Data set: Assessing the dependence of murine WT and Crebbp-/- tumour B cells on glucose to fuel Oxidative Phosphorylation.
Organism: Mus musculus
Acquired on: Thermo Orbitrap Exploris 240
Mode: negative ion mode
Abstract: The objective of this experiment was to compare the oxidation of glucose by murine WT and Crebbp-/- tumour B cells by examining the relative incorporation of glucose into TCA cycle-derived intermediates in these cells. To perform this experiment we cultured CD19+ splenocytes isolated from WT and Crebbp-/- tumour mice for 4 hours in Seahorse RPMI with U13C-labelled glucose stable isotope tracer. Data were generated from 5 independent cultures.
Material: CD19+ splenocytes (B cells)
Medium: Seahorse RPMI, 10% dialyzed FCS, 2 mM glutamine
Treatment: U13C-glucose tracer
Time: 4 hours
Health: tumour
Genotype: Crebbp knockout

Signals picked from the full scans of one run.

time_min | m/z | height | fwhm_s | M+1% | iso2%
7.32 | 163.062 | 1.3e6 | 8 | - | -
7.34 | 94.981 | 3.1e6 | 13 | - | -
7.34 | 135.093 | 7.7e5 | 6 | - | -
7.34 | 129.019 | 6.0e5 | 144 | - | -
7.35 | 297.973 | 9.4e5 | 19 | - | -
7.37 | 124.007 | 1.0e7 | 6 | - | -
7.39 | 135.093 | 7.1e5 | 189 | - | -
7.42 | 124.007 | 1.8e7 | 10 | 2 | 4
7.42 | 271.004 | 1.4e6 | 14 | - | -
7.42 | 310.091 | 9.8e5 | 16 | - | -
7.43 | 249.022 | 2.9e6 | 8 | 4 | 9
7.43 | 499.051 | 1.1e6 | 8 | 10 | 19
7.45 | 130.051 | 9.5e5 | 9 | 6 | -
7.46 | 80.965 | 1.1e6 | 19 | - | -
7.48 | 194.906 | 8.9e5 | 5 | - | -
7.48 | 116.929 | 8.8e5 | 4 | - | -
7.51 | 335.095 | 1.8e6 | 19 | - | -
7.52 | 175.025 | 6.9e5 | 11 | - | -
7.56 | 163.062 | 1.3e6 | 8 | - | -
7.68 | 172.958 | 1.3e6 | 11 | - | -
7.70 | 116.929 | 1.2e6 | 3 | - | -
7.70 | 194.906 | 1.2e6 | 4 | - | -
7.71 | 145.062 | 1.6e6 | 3 | - | -
7.74 | 94.981 | 2.9e6 | 23 | - | -
7.77 | 319.027 | 1.2e6 | 13 | - | -
7.79 | 145.062 | 1.5e7 | 4 | 5 | 1
7.79 | 163.062 | 1.3e6 | 14 | - | -
7.79 | 167.044 | 9.1e5 | 6 | - | -
7.82 | 313.113 | 2.5e6 | 7 | 11 | -
7.82 | 356.150 | 2.1e6 | 9 | 12 | 5
7.82 | 80.965 | 1.1e6 | 18 | - | -
7.82 | 167.044 | 8.2e5 | 8 | - | -
7.82 | 524.201 | 6.5e5 | 7 | 20 | 5
7.82 | 291.131 | 6.2e5 | 6 | 12 | -
7.83 | 131.046 | 2.3e6 | 3 | - | -
7.85 | 163.062 | 1.3e6 | 4 | - | -
7.87 | 146.065 | 7.9e5 | 5 | - | -
7.88 | 194.906 | 1.2e6 | 6 | - | -
7.88 | 116.929 | 1.1e6 | 4 | - | -
7.88 | 299.097 | 1.0e6 | 8 | 11 | -
